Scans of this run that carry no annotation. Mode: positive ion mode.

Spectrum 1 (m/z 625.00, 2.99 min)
strong (>30%): 112.1122 114.0917 281.1471 304.1369 319.1364 366.2000 393.2460
medium (5-30%): 84.9600 105.0339 138.0551 214.1440 279.0937 333.1153 345.1520

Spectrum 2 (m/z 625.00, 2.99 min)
strong (>30%): 112.1124 114.0917 138.0553 281.1478 304.1371 319.1364 366.1996 393.2469
medium (5-30%): 84.9603 105.0339 214.1439 279.0942 305.1515 333.1158

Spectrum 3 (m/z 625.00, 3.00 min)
strong (>30%): 112.1124 114.0913 138.0554 281.1476 304.1377 319.1364 333.1171 366.1996 393.2467
medium (5-30%): 105.0339 149.0691 201.0463 279.0940 305.1517

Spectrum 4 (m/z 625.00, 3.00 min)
strong (>30%): 112.1125 114.0917 281.1483 304.1368 305.1509 319.1364 366.1992 393.2460
medium (5-30%): 105.0339 138.0553 149.0699 277.1550 279.0938 333.1163

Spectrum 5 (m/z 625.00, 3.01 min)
strong (>30%): 112.1123 304.1376 305.1525 319.1366 393.2465
medium (5-30%): 105.0335 114.0919 138.0554 149.0697 277.1549 279.0943 281.1476 333.1168 366.2002

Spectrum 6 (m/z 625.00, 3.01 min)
strong (>30%): 112.1126 304.1369 305.1544 319.1363 393.2465
medium (5-30%): 105.0340 114.0912 138.0553 149.0706 261.1311 277.1555 279.0938 333.1159 394.2494

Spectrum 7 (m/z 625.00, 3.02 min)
strong (>30%): 112.1120 304.1371 305.1557 319.1363 393.2465
medium (5-30%): 84.9605 105.0339 114.0917 138.0556 149.0709 201.0478 261.1312 279.0941 394.2497

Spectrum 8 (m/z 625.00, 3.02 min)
strong (>30%): 112.1121 138.0556 305.1572 319.1367 393.2464
medium (5-30%): 84.9600 105.0339 114.0914 201.0466 261.1305 279.0944 304.1376 333.1147 394.2495

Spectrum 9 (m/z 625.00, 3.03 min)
strong (>30%): 112.1122 138.0552 305.1571 319.1364 393.2465
medium (5-30%): 84.9597 100.1125 105.0338 114.0919 201.0473 261.1309 279.0944 333.1153 394.2502

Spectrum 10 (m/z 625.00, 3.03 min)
strong (>30%): 112.1121 138.0553 305.1576 319.1364 393.2464
medium (5-30%): 84.9599 100.1126 105.0339 114.0915 201.0473 261.1304 279.0939 333.1162 394.2481

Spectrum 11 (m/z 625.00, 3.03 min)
strong (>30%): 112.1121 138.0553 305.1567 319.1362 393.2462
medium (5-30%): 84.9599 100.1118 105.0338 114.0913 261.1309 279.0931 306.1600 320.1397 394.2494

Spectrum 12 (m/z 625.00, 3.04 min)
strong (>30%): 305.1570 319.1362 393.2462
medium (5-30%): 100.1120 105.0338 112.1121 114.0919 130.0495 138.0553 261.1296 279.0934 306.1612 320.1393 394.2480

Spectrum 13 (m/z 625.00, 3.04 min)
strong (>30%): 305.1571 319.1363 393.2469
medium (5-30%): 100.1123 105.0337 112.1123 114.0913 130.0504 138.0558 261.1311 275.1110 306.1606 320.1403 394.2479

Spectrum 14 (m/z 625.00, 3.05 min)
strong (>30%): 305.1570 319.1364 393.2467
medium (5-30%): 84.0445 100.1124 105.0340 112.1122 114.0919 130.0501 212.1280 275.1101 306.1611 320.1398 394.2494

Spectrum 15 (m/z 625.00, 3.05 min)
strong (>30%): 305.1573 319.1363 393.2469
medium (5-30%): 84.0447 100.1125 105.0338 112.1122 114.0920 130.0506 212.1279 275.1109 306.1611 320.1405 394.2491

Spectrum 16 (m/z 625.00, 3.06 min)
strong (>30%): 305.1572 319.1367 393.2469
medium (5-30%): 77.0393 84.0445 100.1126 105.0336 112.1124 114.0917 130.0508 212.1288 261.1308 306.1614 394.2488

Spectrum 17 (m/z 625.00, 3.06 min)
strong (>30%): 305.1570
medium (5-30%): 77.0388 84.0450 100.1121 105.0337 112.1122 114.0914 130.0502 212.1286 261.1307 306.1612 319.1360 393.2463 394.2491

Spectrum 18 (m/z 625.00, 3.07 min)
strong (>30%): 305.1570
medium (5-30%): 77.0388 84.0449 100.1122 105.0339 112.1122 114.0915 130.0507 212.1280 306.1611 319.1362 393.2463
weak (<5%): 249.1577 261.1309

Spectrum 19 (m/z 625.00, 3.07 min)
strong (>30%): 305.1573
medium (5-30%): 77.0388 84.0448 100.1122 105.0337 112.1120 114.0913 130.0504 212.1285 306.1612 319.1365 393.2470
weak (<5%): 249.1578 294.1791

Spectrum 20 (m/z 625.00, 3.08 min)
strong (>30%): 305.1574
medium (5-30%): 84.0447 100.1124 105.0338 112.1127 130.0502 212.1290 306.1612 319.1368 393.2473
weak (<5%): 77.0389 114.0915 294.1794

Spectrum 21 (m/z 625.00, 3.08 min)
strong (>30%): 305.1571
medium (5-30%): 84.0444 100.1122 105.0337 112.1124 130.0503 212.1282 306.1606 319.1363 393.2467
weak (<5%): 114.0917

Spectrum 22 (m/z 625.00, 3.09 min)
strong (>30%): 305.1571
medium (5-30%): 84.0448 100.1123 112.1125 130.0503 212.1282 306.1615 319.1367 393.2466
weak (<5%): 105.0337 114.0918

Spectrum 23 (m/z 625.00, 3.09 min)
strong (>30%): 305.1575
medium (5-30%): 84.0448 100.1124 112.1123 130.0506 212.1286 306.1611 319.1367 393.2470
weak (<5%): 114.0916

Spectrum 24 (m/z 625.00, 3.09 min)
strong (>30%): 305.1573
medium (5-30%): 84.0448 100.1124 112.1124 130.0504 212.1284 306.1613 319.1367 393.2469
weak (<5%): 114.0918

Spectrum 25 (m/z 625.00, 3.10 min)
strong (>30%): 305.1572
medium (5-30%): 112.1124 130.0504 212.1282 306.1609 319.1364 393.2467
weak (<5%): 84.0444 100.1121 114.0914

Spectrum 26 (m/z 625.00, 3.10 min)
strong (>30%): 305.1571
medium (5-30%): 112.1123 130.0505 306.1611 319.1363 393.2467
weak (<5%): 212.1279 333.1168 394.2489

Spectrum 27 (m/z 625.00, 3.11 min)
strong (>30%): 305.1573
medium (5-30%): 112.1122 306.1613 319.1365 333.1159 393.2469
weak (<5%): 394.2494

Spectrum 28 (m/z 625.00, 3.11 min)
strong (>30%): 305.1572
medium (5-30%): 112.1122 306.1607 319.1362 333.1161 393.2466
weak (<5%): 307.1643 394.2491

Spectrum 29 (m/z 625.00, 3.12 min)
strong (>30%): 305.1574
medium (5-30%): 112.1122 306.1607 319.1367 333.1163 393.2469
weak (<5%): 394.2491

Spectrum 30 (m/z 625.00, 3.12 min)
strong (>30%): 305.1572
medium (5-30%): 261.1310 306.1609 319.1364 393.2469 394.2498
weak (<5%): 112.1123 333.1161

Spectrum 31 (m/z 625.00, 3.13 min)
strong (>30%): 305.1570
medium (5-30%): 112.1124 261.1306 306.1605 319.1363 393.2466 394.2492
weak (<5%): 114.0919

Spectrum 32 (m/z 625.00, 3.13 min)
strong (>30%): 305.1576
medium (5-30%): 261.1312 306.1613 319.1369 393.2472 394.2494
weak (<5%): 112.1126

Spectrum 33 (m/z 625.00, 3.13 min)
strong (>30%): 305.1575 393.2469
medium (5-30%): 306.1609 319.1365 394.2494
weak (<5%): 305.3340

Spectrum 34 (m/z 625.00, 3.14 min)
strong (>30%): 305.1569
medium (5-30%): 306.1602 393.2469 394.2499

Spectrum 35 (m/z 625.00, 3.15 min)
strong (>30%): 305.1568
medium (5-30%): 306.1609 393.2467
weak (<5%): 394.2491

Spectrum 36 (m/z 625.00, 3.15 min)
strong (>30%): 305.1577 393.2467
medium (5-30%): 306.1608 394.2491
weak (<5%): 112.1124 305.3339

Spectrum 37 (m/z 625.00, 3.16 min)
strong (>30%): 305.1572 393.2467
medium (5-30%): 112.1124 306.1608 394.2495
weak (<5%): 107.0496 114.0914 307.1645

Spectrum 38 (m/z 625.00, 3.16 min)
strong (>30%): 305.1572 393.2469
medium (5-30%): 112.1122 114.0914 306.1607 394.2497
weak (<5%): 107.0500 208.0610 212.1284 227.1754 242.1743 307.1647

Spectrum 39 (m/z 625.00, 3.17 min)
strong (>30%): 393.2471
medium (5-30%): 112.1123 114.0915 227.1760 305.1572 394.2500
weak (<5%): 212.1286

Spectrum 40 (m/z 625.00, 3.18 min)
strong (>30%): 393.2471
medium (5-30%): 112.1122 114.0918 130.0507 149.0253 208.0612 212.1278 227.1755 242.1751 339.1269 380.2153 394.2500
weak (<5%): 100.1121 426.2124

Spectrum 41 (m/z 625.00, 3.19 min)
strong (>30%): 393.2471
medium (5-30%): 100.1127 112.1124 114.0916 130.0504 149.0248 208.0611 212.1281 242.1754 307.1648 339.1268 380.2148 394.2496 426.2124

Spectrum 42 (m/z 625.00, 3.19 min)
strong (>30%): 112.1123 212.1277 339.1259 393.2463
medium (5-30%): 100.1121 114.0911 130.0505 149.0237 208.0608 242.1743 275.1465 380.2154 394.2485 426.2117

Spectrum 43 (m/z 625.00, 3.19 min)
strong (>30%): 112.1123 130.0506 208.0606 212.1279 242.1749 339.1260 380.2150 393.2462
medium (5-30%): 100.1122 114.0913 164.0713 275.1462 392.2149 426.2119

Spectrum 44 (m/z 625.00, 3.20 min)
strong (>30%): 112.1124 130.0506 208.0609 212.1286 275.1471 380.2155 393.2464
medium (5-30%): 100.1123 114.0916 164.0708 242.1755 339.1271 392.2160 426.2128

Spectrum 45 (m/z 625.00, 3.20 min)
strong (>30%): 112.1124 130.0506 208.0608 212.1285 275.1466 380.2150 393.2463
medium (5-30%): 100.1123 114.0916 164.0707 242.1751 307.1653 392.2151 426.2117

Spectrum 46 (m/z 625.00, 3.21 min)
strong (>30%): 100.1123 112.1124 130.0503 208.0610 212.1282 275.1468 380.2155 393.2455
medium (5-30%): 114.0916 164.0706 242.1748 392.2147 426.2115 455.1158

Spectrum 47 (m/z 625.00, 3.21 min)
strong (>30%): 100.1128 112.1121 114.0919 127.0400 130.0502 208.0608 212.1278 242.1754 275.1465 380.2146 393.2453 426.2125 455.1159
medium (5-30%): 392.2153

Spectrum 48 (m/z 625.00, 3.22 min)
strong (>30%): 100.1120 112.1123 127.0398 130.0506 208.0607 212.1285 242.1751 275.1469 348.1632 380.2151 392.2142 393.2460 426.2118 455.1161

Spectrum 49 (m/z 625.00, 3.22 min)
strong (>30%): 84.0811 112.1125 127.0399 130.0504 167.0607 208.0611 212.1286 242.1756 275.1469 380.2155 392.2152 393.2458 426.2123 455.1164

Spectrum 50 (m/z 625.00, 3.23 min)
strong (>30%): 84.0809 91.0543 112.1122 127.0394 130.0506 167.0609 208.0606 212.1281 275.1468 380.2149 392.2141 393.2449 426.2117 455.1156

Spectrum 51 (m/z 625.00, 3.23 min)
strong (>30%): 91.0544 112.1125 114.0914 167.0609 208.0611 212.1281 242.1751 275.1465 348.1632 380.2152 392.2152 393.2448 426.2120 455.1169

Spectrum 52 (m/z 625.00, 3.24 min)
strong (>30%): 91.0543 112.0395 112.1126 114.0913 167.0613 212.1284 242.1745 275.1466 348.1632 380.2150 392.2148 393.2450 426.2113
medium (5-30%): 363.1624

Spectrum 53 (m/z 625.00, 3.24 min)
strong (>30%): 112.0396 112.1124 114.0917 167.0608 275.1463 348.1632 380.2148 392.2142 393.2448 426.2115
medium (5-30%): 91.0545 242.1744 363.1627 394.2473

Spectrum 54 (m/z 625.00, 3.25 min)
strong (>30%): 112.0393 112.1122 275.1466 348.1631 380.2150 392.2148 393.2455
medium (5-30%): 107.0501 114.0920 167.0617 242.1748 363.1632 394.2466 426.2120

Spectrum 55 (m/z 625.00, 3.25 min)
strong (>30%): 112.1124 275.1466 380.2153 392.2153 393.2459
medium (5-30%): 107.0501 112.0397 114.0915 242.1746 348.1634 363.1620 389.1780 394.2464 426.2119

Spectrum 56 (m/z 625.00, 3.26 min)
strong (>30%): 107.0499 275.1466 380.2150 392.2141 393.2456 426.2113
medium (5-30%): 84.0813 112.1122 114.0914 242.1753 348.1631 363.1620 389.1787 394.2462

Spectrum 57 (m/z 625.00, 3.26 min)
strong (>30%): 107.0499 275.1464 380.2152 392.2145 393.2458 426.2120
medium (5-30%): 84.0813 112.1123 114.0915 242.1748 266.1839 348.1630 363.1626 394.2470

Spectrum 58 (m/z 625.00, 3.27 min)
strong (>30%): 107.0499 275.1465 380.2149 393.2460 426.2120
medium (5-30%): 84.0813 112.1120 114.0916 266.1844 288.1442 348.1633 363.1629 392.2145 394.2479

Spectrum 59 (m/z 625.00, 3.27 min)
strong (>30%): 275.1465 380.2147 393.2460 426.2117
medium (5-30%): 84.0809 107.0499 112.1122 114.0918 266.1839 348.1632 363.1624 366.2362 392.2145 394.2475

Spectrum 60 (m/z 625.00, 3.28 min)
strong (>30%): 393.2468
medium (5-30%): 107.0496 112.1121 169.0762 204.9808 266.1841 275.1468 348.1628 357.0187 363.1625 366.2357 380.2150 394.2481 426.2122

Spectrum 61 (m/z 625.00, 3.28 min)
strong (>30%): 393.2467
medium (5-30%): 112.1122 114.0916 204.9812 275.1472 348.1635 357.0182 363.1626 366.2353 377.1442 380.2145 385.9716 394.2487 426.2120

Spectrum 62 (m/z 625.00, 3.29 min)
strong (>30%): 393.2471
medium (5-30%): 112.1123 204.9809 348.1632 357.0185 363.1624 366.2361 377.1441 394.2491
weak (<5%): 166.0861 385.9724

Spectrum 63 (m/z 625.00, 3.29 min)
strong (>30%): 393.2467
medium (5-30%): 112.1122 204.9807 348.1627 357.0183 363.1622 366.2341 377.1438 385.9711 389.1783 394.2486
weak (<5%): 166.0851 225.0920 349.1704

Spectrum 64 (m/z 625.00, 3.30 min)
strong (>30%): 348.1630 393.2469
medium (5-30%): 112.1120 114.0917 166.0856 204.9812 225.0922 349.1736 357.0179 363.1626 377.1450 385.9720 389.1779 394.2482

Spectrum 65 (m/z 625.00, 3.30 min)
strong (>30%): 348.1629 363.1627 393.2462
medium (5-30%): 112.1122 114.0915 204.9809 225.0919 349.1774 357.0180 377.1446 385.9715 389.1779 394.2468 426.2112

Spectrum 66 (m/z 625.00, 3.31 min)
strong (>30%): 112.1124 204.9811 348.1636 349.1812 363.1621 377.1463 393.2446
medium (5-30%): 114.0915 357.0186 366.2354 369.1354 385.9720 394.2448 495.1473

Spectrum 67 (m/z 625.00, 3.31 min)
strong (>30%): 112.1121 204.9812 349.1820 357.0182 363.1624 366.2352 369.1348 377.1460 385.9724 393.2460
medium (5-30%): 84.0812 114.0916 426.2115 470.3698

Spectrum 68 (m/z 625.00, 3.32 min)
strong (>30%): 112.1123 349.1830 357.0186 363.1626 470.3692
medium (5-30%): 84.0814 114.0917 204.9811 366.2349 369.1355 377.1434 385.9718 409.1101 426.2112

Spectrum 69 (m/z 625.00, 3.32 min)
strong (>30%): 112.1124 204.9810 349.1827 363.1624
medium (5-30%): 84.0812 114.0918 357.0187 369.1349 377.1425 385.9716 392.2134 409.1096 426.2116 470.3696

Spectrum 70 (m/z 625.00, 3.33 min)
strong (>30%): 349.1830 363.1624
medium (5-30%): 112.1121 114.0915 204.9811 350.1870 353.1423 357.0188 369.1348 385.9719 392.2146 409.1096 426.2116 470.3691

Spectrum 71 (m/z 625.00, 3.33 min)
strong (>30%): 349.1830 363.1623
medium (5-30%): 112.1122 204.9810 350.1865 353.1422 357.0190 367.1825 369.1349 385.9713 392.2142 409.1093 426.2115 465.2678

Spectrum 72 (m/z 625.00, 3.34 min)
strong (>30%): 349.1833 363.1623
medium (5-30%): 112.1122 114.0915 204.9807 350.1869 353.1418 365.1218 367.1835 369.1350 392.2148 409.1104 426.2117 465.2675

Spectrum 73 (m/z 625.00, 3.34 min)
strong (>30%): 349.1830
medium (5-30%): 107.0498 112.1121 114.0916 350.1865 363.1625 365.1207 367.1833 369.1360 392.2141 409.1100 426.2121 465.2682
weak (<5%): 135.0444

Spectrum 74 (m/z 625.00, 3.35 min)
strong (>30%): 349.1832
medium (5-30%): 112.1126 350.1869 363.1624 369.1361 465.2680
weak (<5%): 114.0914 409.1106

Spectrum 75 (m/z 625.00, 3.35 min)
strong (>30%): 349.1833
medium (5-30%): 350.1871 363.1630
weak (<5%): 112.1122 114.0916 369.1366 465.2676

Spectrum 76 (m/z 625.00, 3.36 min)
strong (>30%): 349.1831
medium (5-30%): 350.1869 363.1626
weak (<5%): 112.1121 245.1361 465.2689

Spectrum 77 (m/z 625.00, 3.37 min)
strong (>30%): 349.1834
medium (5-30%): 350.1868 363.1627
weak (<5%): 245.1364

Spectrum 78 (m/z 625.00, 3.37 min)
strong (>30%): 349.1834
medium (5-30%): 245.1370 350.1867 363.1627

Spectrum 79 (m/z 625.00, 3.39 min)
strong (>30%): 349.1834
medium (5-30%): 350.1870 363.1625 369.1371 377.1423
weak (<5%): 114.0916 245.1368

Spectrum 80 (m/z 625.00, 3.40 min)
strong (>30%): 349.1836
medium (5-30%): 114.0914 305.1563 350.1880 363.1623 369.1374 377.1419
weak (<5%): 245.1365

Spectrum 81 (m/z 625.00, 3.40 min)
strong (>30%): 349.1831
medium (5-30%): 350.1875 363.1628
weak (<5%): 305.1576

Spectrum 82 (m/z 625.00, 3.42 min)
strong (>30%): 349.1833
medium (5-30%): 112.1124 350.1872 394.2310
weak (<5%): 119.0498 245.1363 506.3308

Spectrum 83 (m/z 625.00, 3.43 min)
strong (>30%): 349.1835
medium (5-30%): 91.0544 107.0518 112.1123 114.0915 119.0499 236.1648 245.1368 279.0949 303.1430 350.1868 394.2313 395.2349 506.3304

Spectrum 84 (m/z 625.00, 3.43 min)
strong (>30%): 112.1122 119.0493 236.1651 349.1832 394.2304
medium (5-30%): 91.0544 107.0520 114.0918 245.1361 249.1968 275.1466 350.1877 395.2344 506.3308

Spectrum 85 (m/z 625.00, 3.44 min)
strong (>30%): 112.1124 114.0920 119.0498 236.1650 349.1834 394.2314 506.3313
medium (5-30%): 91.0544 107.0506 191.0818 245.1370 249.1969 275.1468 395.2339

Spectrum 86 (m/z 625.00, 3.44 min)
strong (>30%): 112.1123 119.0496 394.2313 506.3311
medium (5-30%): 107.0514 114.0915 191.0816 236.1647 249.1967 275.1469 347.1216 349.1829 392.2110 395.2338

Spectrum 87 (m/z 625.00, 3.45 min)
strong (>30%): 112.1125 119.0496 249.1969 394.2310 506.3308
medium (5-30%): 91.0541 107.0520 114.0917 191.0816 225.0924 236.1651 347.1217 392.2109 395.2333

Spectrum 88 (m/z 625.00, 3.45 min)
strong (>30%): 112.1122 119.0498 249.1967 392.2123 394.2310 506.3310
medium (5-30%): 107.0523 114.0916 191.0814 197.0966 225.0925 347.1213 395.2337 465.2678

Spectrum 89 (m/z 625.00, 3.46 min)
strong (>30%): 119.0494 249.1966 392.2062 394.2310 506.3312
medium (5-30%): 91.0546 107.0520 112.1122 114.0917 225.0916 275.1467 395.2342 465.2690 479.2839

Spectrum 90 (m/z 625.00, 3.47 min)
strong (>30%): 119.0496 249.1965 392.2009 394.2310 506.3313
medium (5-30%): 91.0547 107.0510 112.1126 114.0918 132.0659 136.0762 275.1469 395.2339 479.2842

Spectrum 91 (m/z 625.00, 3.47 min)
strong (>30%): 107.0514 119.0494 249.1964 392.1937 394.2308 506.3305
medium (5-30%): 91.0544 112.1126 114.0916 132.0654 136.0757 275.1464 395.2339 479.2830

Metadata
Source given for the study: cover crops
Method: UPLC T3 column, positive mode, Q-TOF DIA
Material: root exudate
Setting: hydroponic
Title: CoverCrop RootExudates LCMS/MS DIA
